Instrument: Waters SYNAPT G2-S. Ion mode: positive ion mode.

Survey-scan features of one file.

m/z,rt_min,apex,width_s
980.238,5.19,1.3e3,4
687.170,5.20,1.1e3,9
800.210,5.21,1.0e3,1
947.241,5.22,1.7e3,27
612.155,5.22,1.2e3,23
1097.270,5.25,1.0e3,19
1022.257,5.25,1.3e3,10
835.200,5.26,1.0e3,4
1096.278,5.30,9.7e2,3
799.210,5.31,9.9e2,38
1054.251,5.34,1.1e3,4
1021.255,5.34,1.4e3,34
948.242,5.35,1.5e3,11
833.204,5.36,1.9e3,1
1022.263,5.36,9.7e2,1
1055.249,5.37,1.2e3,13
116.999,5.37,1.3e3,17
983.230,5.43,1.0e3,13
1054.247,5.44,1.1e3,6
981.241,5.44,9.4e2,2
1022.267,5.44,1.2e3,2
947.245,5.45,1.4e3,2
908.215,5.47,1.7e3,21
875.222,5.47,1.1e3,4
514.513,5.51,1.6e3,58
761.185,5.51,1.2e3,22
908.221,5.55,1.3e3,2
948.242,5.56,1.6e3,11
1022.248,5.57,1.1e3,3
1097.267,5.69,9.6e2,1
873.231,5.74,1.4e3,4
486.483,5.77,9.2e2,24
949.240,5.78,1.4e3,16
982.230,5.79,1.4e3,3
1021.258,5.87,1.1e3,7
949.239,5.88,1.2e3,13
610.157,5.89,1.7e3,32
948.241,5.89,1.3e3,11
982.229,5.91,1.0e3,4
191.068,5.91,1.1e3,18
